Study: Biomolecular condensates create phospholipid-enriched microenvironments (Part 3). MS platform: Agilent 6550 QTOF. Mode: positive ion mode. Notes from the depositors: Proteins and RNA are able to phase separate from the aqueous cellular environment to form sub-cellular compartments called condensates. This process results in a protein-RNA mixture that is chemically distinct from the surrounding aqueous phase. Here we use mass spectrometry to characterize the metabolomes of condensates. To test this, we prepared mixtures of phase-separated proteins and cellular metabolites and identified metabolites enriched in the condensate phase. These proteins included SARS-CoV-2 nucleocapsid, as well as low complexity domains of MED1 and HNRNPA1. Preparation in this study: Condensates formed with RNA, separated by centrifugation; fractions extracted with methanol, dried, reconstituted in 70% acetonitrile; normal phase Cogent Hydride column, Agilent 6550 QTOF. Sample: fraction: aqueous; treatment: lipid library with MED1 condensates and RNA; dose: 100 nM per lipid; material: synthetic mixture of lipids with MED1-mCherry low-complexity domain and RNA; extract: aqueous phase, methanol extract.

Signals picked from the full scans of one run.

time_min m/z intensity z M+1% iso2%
4.39 558.100 2.1e4 - - -
4.39 280.206 2.0e4 - - -
4.44 254.175 2.1e4 - - -
4.54 236.096 2.2e4 - - -
4.58 122.096 2.2e4 - - -
4.59 291.263 1.9e4 - - -
4.66 1036.771 2.4e4 - - -
4.72 198.149 2.3e4 - - -
4.79 348.043 2.3e4 - - -
4.87 149.023 1.8e4 - - -
5.02 307.202 1.8e4 - - -
5.17 215.103 3.5e4 - - -
5.29 340.260 2.7e4 - - -
5.29 549.417 2.3e4 - - -
5.30 1080.798 3.0e4 - - -
5.34 371.229 2.4e4 - - -
5.44 89.070 1.8e4 - - -
5.50 280.208 2.9e4 - - -
5.80 1124.824 3.2e4 1 63 -
5.93 350.059 3.6e4 - - -
5.95 130.159 1.7e4 - - -
6.16 1168.851 2.6e4 - - -
6.35 579.428 2.8e4 - - -
6.38 208.170 3.3e4 - - -
6.45 275.175 2.1e4 - - -
6.46 331.054 1.8e4 - - -
6.51 1212.875 1.9e4 - - -
6.61 921.244 3.1e4 - - -
6.68 601.441 3.6e4 2 68 -
6.71 226.153 1.8e4 - - -
6.78 312.191 1.9e4 - - -
6.83 331.054 2.0e4 - - -
6.88 118.086 2.0e4 - - -
6.92 141.066 2.3e4 - - -
6.97 623.454 3.2e4 2 70 -
7.01 173.092 2.1e4 - - -
7.19 901.238 3.4e4 - - -
7.29 645.467 3.4e4 2 71 -
7.47 166.087 2.5e4 - - -
7.49 116.107 2.1e4 - - -
7.59 667.480 3.0e4 2 78 -
7.67 372.078 2.0e4 - - -
7.70 190.090 2.3e4 - - -
7.72 943.225 1.6e4 - - -
7.74 427.389 2.2e4 - - -
7.77 566.428 2.2e4 - - -
7.80 331.054 3.0e4 - - -
7.82 689.493 2.6e4 2 68 -
7.87 148.097 3.3e4 - - -
7.87 272.080 1.5e4 - - -
7.87 111.091 1.3e4 - - -
7.88 399.358 3.7e4 - - -
7.88 259.131 2.5e4 - - -
7.88 176.095 1.8e4 - - -
7.88 199.169 1.4e4 - - -
7.90 369.244 1.2e4 - - -
7.93 275.111 2.7e4 - - -
7.93 253.133 1.9e4 - - -
7.93 313.236 1.2e4 - - -
7.95 424.270 2.7e4 - - -
7.95 173.092 1.3e4 - - -
7.97 323.135 1.4e4 - - -
8.03 321.316 1.9e4 - - -
8.03 403.085 1.6e4 - - -
8.05 589.088 1.5e4 - - -
8.08 338.233 1.3e4 - - -
8.08 179.020 1.3e4 - - -
8.10 301.141 2.1e4 - - -
8.10 711.507 1.7e4 - - -
8.13 208.047 2.5e4 - - -
8.13 149.009 1.4e4 - - -
8.15 144.066 2.5e4 - - -
8.15 289.251 1.1e4 - - -
8.16 424.270 2.2e4 - - -
8.16 250.144 1.2e4 - - -
8.20 747.536 2.7e4 2 86 -
8.20 60.054 1.7e4 - - -
8.27 240.232 1.3e4 - - -
8.28 257.177 1.0e4 - - -
8.28 271.192 9.7e3 - - -
8.30 121.051 2.5e4 - - -
8.30 425.288 2.4e4 - - -
8.30 922.010 1.0e4 - - -
8.31 261.146 1.5e4 - - -
8.33 229.119 2.4e4 - - -
8.33 188.091 1.4e4 - - -
8.33 337.063 1.1e4 - - -
8.33 251.130 9.0e3 - - -
8.35 167.080 1.4e4 - - -
8.35 281.138 1.2e4 - - -
8.35 239.125 1.1e4 - - -
8.35 167.108 9.5e3 - - -
8.36 319.137 2.8e4 - - -
8.36 314.183 2.4e4 - - -
8.36 283.225 1.8e4 - - -
8.36 168.102 1.6e4 - - -
8.36 393.058 1.5e4 - - -
8.36 249.184 1.1e4 - - -
8.36 733.519 9.8e3 - - -
8.38 153.064 2.1e4 - - -
8.38 359.184 1.8e4 - - -
8.38 376.211 1.7e4 - - -
8.38 344.115 1.6e4 - - -
8.38 200.053 1.6e4 - - -
8.40 307.150 1.2e4 - - -
8.40 764.136 1.2e4 - - -
8.41 239.130 1.1e4 - - -
8.43 214.033 3.3e4 - - -
8.43 391.019 2.3e4 - - -
8.43 143.118 2.2e4 - - -
8.43 222.149 1.6e4 - - -
8.45 171.138 1.3e4 - - -
8.46 271.184 2.0e4 - - -
8.46 769.549 1.6e4 2 85 -
8.46 146.045 1.5e4 - - -
8.51 89.071 2.2e4 - - -
8.51 208.123 1.5e4 - - -
8.53 239.126 1.1e4 - - -
8.55 285.173 9.3e3 - - -
8.56 269.139 1.9e4 - - -
8.56 199.169 1.6e4 - - -
8.56 243.161 1.1e4 - - -
8.56 183.102 9.6e3 - - -
8.58 208.153 3.2e4 - - -
8.58 173.056 2.9e4 - - -
8.58 208.167 2.8e4 - - -
8.58 185.154 1.1e4 - - -
8.58 163.075 1.0e4 - - -
8.60 227.163 2.0e4 - - -
8.60 196.170 1.9e4 - - -
8.60 255.195 1.8e4 - - -
8.60 289.250 1.6e4 - - -
8.60 195.138 1.4e4 - - -
8.60 303.269 1.2e4 - - -
8.60 775.594 1.2e4 - - -
8.60 284.295 1.1e4 - - -
8.60 432.241 8.9e3 - - -
8.61 226.189 2.0e4 - - -
8.61 219.174 1.5e4 - - -
8.63 249.221 2.0e4 - - -
8.63 165.055 1.8e4 - - -
8.63 210.118 1.4e4 - - -
8.63 213.149 1.4e4 - - -
8.63 267.195 1.2e4 - - -
8.63 279.269 1.1e4 - - -
8.63 199.135 1.1e4 - - -
8.64 292.191 3.0e4 - - -
8.64 696.438 2.5e4 - - -
8.64 410.254 2.4e4 - - -
8.64 792.629 2.4e4 1 67 -
8.64 241.216 2.3e4 - - -
8.64 266.212 2.2e4 - - -
8.64 335.331 2.1e4 - - -
8.64 267.159 1.8e4 - - -
8.64 235.169 1.8e4 - - -
8.64 342.227 1.6e4 - - -
8.64 267.124 1.5e4 - - -
8.64 278.182 1.3e4 - - -
8.64 265.181 1.3e4 - - -
8.64 297.278 1.3e4 - - -
8.64 239.132 1.2e4 - - -
8.64 280.191 1.2e4 - - -
8.64 282.279 1.2e4 - - -
8.64 428.267 1.2e4 - - -
8.64 257.211 1.2e4 - - -
8.64 442.281 1.0e4 - - -
8.64 64.015 1.0e4 - - -
8.64 275.164 9.8e3 - - -
8.64 585.430 9.5e3 - - -
8.64 663.454 9.4e3 - - -
8.64 292.272 7.7e3 - - -
8.66 263.235 3.1e4 - - -
8.66 209.155 2.8e4 - - -
8.66 338.342 2.7e4 - - -
8.66 307.300 2.4e4 - - -
8.66 277.251 2.2e4 - - -
8.66 224.209 1.4e4 - - -
8.66 283.264 1.3e4 - - -
8.66 250.988 1.3e4 - - -
8.66 89.035 1.3e4 - - -
8.66 207.067 1.1e4 - - -
8.66 313.146 9.0e3 - - -
8.68 774.590 3.5e4 - - -
8.68 238.144 3.0e4 - - -
8.68 213.185 2.2e4 - - -
8.68 209.190 2.2e4 - - -
8.68 415.212 2.1e4 - - -
8.68 394.260 2.0e4 - - -
8.68 297.241 1.7e4 - - -
8.68 327.256 1.3e4 - - -
8.68 191.105 1.2e4 - - -
8.68 228.232 1.1e4 - - -
8.68 328.213 1.1e4 - - -
8.68 256.263 1.1e4 - - -
8.68 223.169 1.0e4 - - -
8.68 301.228 9.7e3 - - -
8.68 317.284 8.7e3 - - -
8.68 275.256 8.5e3 - - -
8.70 255.232 2.0e4 - - -
8.70 309.172 1.8e4 - - -
